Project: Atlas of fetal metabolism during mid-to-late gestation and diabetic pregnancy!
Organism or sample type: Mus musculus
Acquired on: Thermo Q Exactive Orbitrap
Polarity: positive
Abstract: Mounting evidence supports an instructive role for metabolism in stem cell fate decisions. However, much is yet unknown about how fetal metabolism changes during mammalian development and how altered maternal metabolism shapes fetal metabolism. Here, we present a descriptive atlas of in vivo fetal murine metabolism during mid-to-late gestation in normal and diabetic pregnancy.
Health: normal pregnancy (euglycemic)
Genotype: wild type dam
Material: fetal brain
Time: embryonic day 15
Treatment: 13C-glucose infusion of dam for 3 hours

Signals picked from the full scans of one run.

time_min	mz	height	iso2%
6.78	384.1478	1.0e5	-
6.78	380.1494	7.1e4	-
6.78	234.0960	6.9e4	-
6.78	363.1048	6.1e4	-
6.78	396.1270	6.0e4	-
6.78	187.1068	5.7e4	-
6.78	302.1429	5.4e4	-
6.78	346.1224	5.3e4	-
6.78	102.0658	4.1e4	-
6.78	260.1705	4.1e4	-
6.78	221.0412	3.7e4	-
6.78	311.1067	3.6e4	-
6.78	265.1016	3.6e4	-
6.78	102.0278	3.1e4	-
6.78	307.1086	2.8e4	-
6.78	732.5490	2.6e4	-
6.78	760.5793	2.4e4	-
6.78	380.1099	2.3e4	-
6.78	429.1564	2.2e4	-
6.83	212.0607	2.2e5	-
6.83	189.0861	2.0e5	12
6.83	358.1953	1.8e5	-
6.83	212.1254	1.6e5	-
6.83	174.0754	1.2e5	-
6.83	233.0620	1.2e5	-
6.83	302.1331	9.6e4	-
6.83	312.1150	8.8e4	-
6.83	239.1225	7.7e4	-
6.83	186.1059	6.9e4	-
6.83	213.0841	6.3e4	-
6.83	231.0964	5.5e4	-
6.83	236.0719	5.2e4	-
6.83	234.0657	4.6e4	-
6.83	176.0909	4.5e4	-
6.83	502.2732	3.9e4	-
6.83	250.0845	3.4e4	-
6.83	487.2772	3.4e4	-
6.83	212.0743	3.1e4	-
6.83	441.1526	3.1e4	-
6.83	373.2061	2.9e4	-
6.83	327.1018	2.9e4	-
6.83	502.1423	2.8e4	-
6.83	432.2343	2.8e4	-
6.83	216.0856	2.4e4	-
6.83	208.0630	2.3e4	-
6.83	183.0962	2.3e4	-
6.83	300.1274	2.3e4	-
6.88	212.0857	1.8e5	-
6.88	212.1766	1.4e5	-
6.88	270.1353	9.9e4	-
6.88	401.2126	9.2e4	-
6.88	271.1388	9.2e4	-
6.88	279.0461	8.6e4	-
6.88	218.1489	7.9e4	-
6.88	294.1167	7.0e4	-
6.88	245.1120	4.5e4	-
6.88	308.0894	4.3e4	-
6.88	128.0703	2.4e4	-
6.88	365.2050	1.8e4	-
6.88	203.1827	1.5e4	-
6.94	120.0291	1.8e5	-
6.94	773.0739	1.7e5	-
6.94	523.0453	1.6e5	-
6.94	219.1329	1.6e5	-
6.94	188.1022	1.3e5	-
6.94	120.0772	1.2e5	-
6.94	148.0598	8.5e4	-
6.94	212.1108	4.7e4	-
6.94	240.1066	4.2e4	-
6.94	295.1202	2.4e4	-
6.94	188.1749	2.4e4	-
6.94	135.0662	1.9e4	-
6.98	745.1350	1.9e5	-
6.98	247.1389	1.7e5	-
6.98	223.0802	1.2e5	-
6.98	383.0846	1.0e5	-
6.98	233.1121	8.0e4	-
6.98	328.1124	7.0e4	-
6.98	284.0786	6.6e4	-
6.98	252.1429	6.2e4	-
7.04	315.1476	1.7e5	-
7.04	280.0906	1.6e5	-
7.04	86.0603	1.1e5	-
7.04	385.1519	1.1e5	-
7.09	184.0725	2.1e5	-
7.09	126.0278	1.8e5	-
7.09	98.9833	1.4e5	-
7.09	469.1952	1.3e5	-
7.09	446.1569	9.6e4	-
7.09	114.0548	8.2e4	-
7.09	312.1379	7.7e4	-
7.09	486.2185	7.4e4	-
7.09	219.1733	5.9e4	-
7.14	520.0849	1.9e5	-
7.14	258.0827	1.8e5	-
7.14	876.1045	1.7e5	-
7.14	643.1033	1.6e5	-
7.14	751.0894	1.5e5	-
7.14	508.1368	1.5e5	-
7.14	110.0070	1.0e5	-
7.14	515.2102	9.6e4	-
7.19	258.1659	2.1e5	-
7.19	252.0335	2.0e5	-
7.19	126.0141	1.6e5	-
7.19	250.9913	1.5e5	-
7.19	340.0824	1.5e5	-
7.19	91.2854	1.0e5	-
7.19	251.1427	7.3e4	-
7.24	126.0403	2.0e5	-
7.24	126.0312	1.8e5	-
7.24	301.1256	1.1e5	-
7.29	257.0900	2.0e5	-
7.29	126.0028	1.7e5	-
7.29	90.0455	1.3e5	-
7.29	115.0497	1.2e5	-
7.29	90.0643	1.1e5	-
7.29	325.1522	1.1e5	-
7.34	258.0744	1.9e5	-
7.34	507.1185	1.7e5	-
7.50	123.0552	1.9e5	-
7.50	147.1001	1.8e5	-
7.50	249.1545	1.5e5	-
7.55	129.0654	2.2e5	-
7.55	101.0710	2.1e5	-
7.55	152.0925	2.0e5	-
7.55	295.1508	1.9e5	-
7.55	169.0574	1.7e5	-
7.55	189.1224	1.5e5	-
7.55	177.0384	1.2e5	-
7.65	308.0286	8.6e4	-
7.65	179.0477	8.2e4	-
7.65	186.1052	7.9e4	-
7.65	270.0629	6.6e4	-
7.65	400.2421	5.6e4	-
7.70	266.1221	1.7e5	-
7.70	519.1765	1.1e5	-
7.70	104.0573	9.2e4	-
7.70	161.1276	8.2e4	-
7.70	227.1127	6.3e4	-
7.75	513.1365	1.4e5	-
7.75	98.9830	1.3e5	-
7.75	361.1810	1.3e5	-
7.75	523.1446	1.2e5	-
7.75	192.0766	9.8e4	-
7.75	330.1405	9.6e4	-
7.75	85.0480	5.0e4	-
7.80	105.0677	1.5e5	-
7.80	291.0834	1.5e5	-
7.80	104.0622	1.1e5	-
7.80	89.0703	8.6e4	-
7.80	230.1389	8.4e4	-
7.80	297.1463	5.3e4	-
7.84	148.0659	1.8e5	-
7.84	198.0518	1.3e5	-
7.84	435.1252	1.2e5	-
7.84	150.0458	1.0e5	-
7.84	249.1072	9.0e4	-
7.84	477.1588	7.0e4	-
7.84	71.0722	6.8e4	-
7.84	80.9728	6.4e4	-
7.89	339.1059	1.8e5	-
7.89	86.0958	1.5e5	-
7.89	287.1352	1.4e5	-
7.89	104.0998	1.4e5	-
7.89	156.0412	1.3e5	-
7.89	366.9507	1.2e5	-
7.89	134.0629	1.2e5	-
7.89	421.1092	1.1e5	-
7.89	263.0485	1.1e5	-
7.89	105.0856	8.9e4	-
7.89	91.7835	7.6e4	-
7.89	674.2187	7.1e4	-
7.89	128.0702	5.3e4	-
7.94	159.0753	1.9e5	-
7.94	103.0583	1.2e5	-
7.94	148.0835	7.8e4	-
7.94	104.0556	6.7e4	-
7.94	150.0749	6.4e4	-
7.94	149.1112	6.4e4	-
7.94	151.0634	5.0e4	-
8.00	339.1409	1.8e5	-
8.00	184.1180	1.6e5	-
8.00	184.0316	1.2e5	-
8.00	148.1087	9.6e4	-
8.00	183.9391	8.9e4	-
8.00	297.5870	8.5e4	-
8.00	104.0850	5.3e4	-
8.05	116.0704	1.9e5	-
8.05	222.0282	1.8e5	-
8.05	336.1386	1.7e5	-
8.05	353.1068	1.1e5	-
8.05	384.1128	6.2e4	-
8.10	582.2084	1.5e5	-
8.10	428.1768	1.5e5	-
8.10	301.1256	9.9e4	-
8.10	176.0773	9.2e4	-
8.10	164.0910	8.9e4	-
8.10	144.9816	8.6e4	-
8.10	359.1196	8.2e4	-
8.10	351.1086	5.2e4	-
8.16	137.0543	2.2e5	-
8.16	116.0341	1.7e5	-
8.16	88.0395	1.5e5	-
8.16	246.0783	1.5e5	-
8.16	144.0649	1.4e5	-
8.16	279.1174	1.3e5	-
8.16	198.0838	1.3e5	-
8.16	113.0708	8.2e4	-
8.16	264.0464	8.0e4	-
8.16	102.1278	7.8e4	-
8.16	177.0517	4.8e4	-
8.16	132.1014	4.7e4	-
8.16	171.0952	3.8e4	-
8.21	378.0676	1.8e5	-
8.21	176.0808	1.2e5	-
8.21	177.0995	7.8e4	-
8.21	176.1284	7.2e4	-
8.21	175.9923	7.2e4	-
8.21	119.0894	7.1e4	-
8.21	387.1891	6.5e4	-
8.21	238.0912	6.1e4	-
8.21	298.0952	5.8e4	-
8.21	176.0938	5.7e4	-
8.21	176.0406	5.6e4	-
8.21	250.0921	5.1e4	-
8.21	271.1027	4.9e4	-
8.21	329.1475	4.2e4	-
8.21	111.0552	2.9e4	-
8.21	83.0606	2.0e4	-
8.26	195.0023	1.5e5	-
8.26	306.0570	1.1e5	-
8.26	302.0621	1.1e5	-
8.26	511.0942	1.0e5	-
8.26	275.0513	7.6e4	-
8.26	270.0992	5.5e4	-
8.26	349.1159	5.3e4	-
8.26	340.0262	4.9e4	-
8.26	187.0182	4.9e4	-
8.26	345.1394	3.5e4	-
8.31	282.1171	1.7e5	-
8.31	431.0707	1.5e5	-
8.31	98.9840	1.1e5	-
8.31	406.0368	8.3e4	-
8.31	360.1483	8.0e4	-
8.31	164.0548	7.2e4	-
8.31	359.0950	6.7e4	-
8.31	193.0571	5.7e4	-
8.31	700.1469	5.5e4	-
8.31	112.0505	5.2e4	-
8.31	140.0102	3.4e4	-
8.31	245.5620	2.9e4	-
8.31	132.0603	2.5e4	-
8.31	365.1041	2.0e4	-
8.31	664.1126	2.0e4	-
8.36	205.0811	1.2e5	-
8.36	159.1121	1.1e5	-
8.36	470.1418	9.0e4	-
8.36	310.1115	8.0e4	-
8.36	172.0712	4.7e4	-
8.36	322.0358	4.6e4	-
8.36	476.1615	4.3e4	-
8.36	125.0707	3.9e4	-
8.36	156.0986	3.9e4	-
8.36	279.1273	2.7e4	-
8.36	189.1126	2.4e4	-
8.36	280.1015	1.9e4	-
8.36	422.2030	1.9e4	-
8.36	432.2359	1.8e4	-
8.36	249.0627	1.8e4	-
8.42	212.0772	2.0e5	-
8.42	384.0548	1.7e5	-
8.42	519.1246	1.5e5	-
8.42	445.0588	1.5e5	-
8.42	216.0134	1.1e5	-
8.42	212.0521	9.5e4	-
8.42	656.0941	8.7e4	-
8.42	228.1949	6.7e4	-
8.42	442.1831	5.6e4	-
8.42	606.1419	5.5e4	-
8.42	387.0647	4.7e4	-
8.42	367.1112	4.1e4	-
8.42	249.9978	3.6e4	-
8.42	841.1017	3.4e4	-
8.42	332.1549	3.2e4	-
8.42	455.0738	3.0e4	-
8.42	288.1176	2.6e4	-
8.42	115.0694	2.3e4	-
8.42	157.0965	2.2e4	-
8.42	207.1234	2.1e4	-
8.42	166.0968	1.7e4	-
8.42	230.0948	1.7e4	-
8.42	304.2467	1.5e4	-
8.47	290.0190	1.7e5	-
8.47	615.1515	1.1e5	-
8.47	315.1050	1.1e5	-
8.47	325.0416	1.0e5	-
8.47	260.0520	8.6e4	-
8.47	248.0752	8.3e4	-
8.47	483.0435	8.1e4	-
8.47	195.0158	7.9e4	-
8.47	230.1391	6.7e4	-
8.47	630.0685	5.4e4	-
8.47	249.0787	3.2e4	-
8.47	347.1655	3.0e4	-
8.47	342.0682	2.8e4	-
8.47	631.1326	2.7e4	-
8.47	365.2051	2.3e4	-
8.47	250.0821	2.1e4	-
8.47	405.0072	1.9e4	-
8.52	212.0531	1.7e5	-
8.52	639.0695	1.7e5	-
8.52	212.1044	1.4e5	-
8.52	211.9624	1.2e5	-
8.52	212.1766	1.2e5	-
8.52	255.0632	7.6e4	-
8.52	614.1063	6.6e4	-
8.52	422.0339	5.0e4	-
8.52	138.0544	4.4e4	-
8.52	197.0378	4.3e4	-
8.52	450.0165	3.1e4	-
8.52	257.0409	2.7e4	-
8.52	193.0315	1.6e4	-
8.52	468.2414	1.4e4	-
8.52	191.9626	1.4e4	-
8.57	564.0956	1.9e5	-
8.57	212.0615	1.8e5	-
8.57	146.0264	1.5e5	29
8.57	180.0860	8.2e4	-
8.57	375.0424	8.2e4	-
8.57	491.0303	4.5e4	-
8.57	639.1214	4.0e4	-
8.57	431.0443	3.5e4	-
8.57	780.0881	3.2e4	-
8.57	308.0323	2.0e4	-
8.57	270.1468	1.3e4	-
8.62	749.1043	1.4e5	-
8.62	184.0043	1.3e5	-
8.62	262.1020	1.1e5	-
8.62	890.1223	6.8e4	-
8.62	156.0543	4.8e4	-
8.62	175.0819	4.5e4	-
8.62	382.1326	3.8e4	-
8.62	432.0475	1.7e4	-
8.62	100.1121	1.6e4	-
8.67	569.0530	2.0e5	-
8.67	141.9821	1.7e5	-
8.67	142.0082	1.6e5	-
8.67	635.0975	1.5e5	-
8.67	212.1038	1.3e5	-
8.67	235.0913	1.0e5	-
8.67	213.0933	9.9e4	-
8.67	710.0711	8.4e4	-
8.67	142.0333	5.9e4	-
8.67	323.1795	4.7e4	-
8.67	142.0132	4.5e4	-
8.67	156.0238	4.4e4	-
8.67	422.2223	4.4e4	-
8.67	184.0853	3.5e4	-
8.67	382.0658	3.3e4	-
8.67	318.1282	2.7e4	-
8.67	777.1119	2.2e4	-
8.73	220.0026	1.3e5	-
8.73	143.0230	8.5e4	-
8.73	156.0973	6.4e4	-
8.73	851.0907	4.3e4	-
8.73	449.1081	4.0e4	-
8.73	204.1335	3.6e4	-
8.73	262.0253	2.9e4	-
8.73	217.0810	2.8e4	-
8.73	431.0892	2.6e4	-
8.73	205.0215	2.5e4	-
8.73	312.1300	2.3e4	-
8.73	245.0887	2.3e4	-
8.73	401.1370	1.7e4	-
8.73	335.1019	1.3e4	-
8.78	142.0711	1.4e5	-
8.78	142.0201	1.2e5	-
8.78	847.1176	1.1e5	-
8.78	319.1596	8.7e4	-
8.78	466.0185	8.6e4	-
8.78	587.0647	7.5e4	-
8.78	494.1308	6.5e4	-
8.78	646.5806	5.6e4	-
8.78	728.0813	5.5e4	-
8.78	635.5905	5.3e4	-
8.78	576.0716	4.5e4	-
8.78	212.1175	4.4e4	-
8.78	607.0371	4.1e4	-
8.78	246.0479	3.1e4	-
8.78	349.0529	3.0e4	-
8.78	179.9815	2.9e4	-
8.78	988.1345	2.8e4	-
8.78	869.0983	1.9e4	-
8.78	446.0312	1.6e4	-
8.78	312.1742	1.5e4	-
8.78	394.1874	1.4e4	-
8.78	284.0411	1.3e4	-
8.78	152.1275	1.1e4	-
8.83	305.0258	2.2e5	-
8.83	110.0712	2.2e5	-
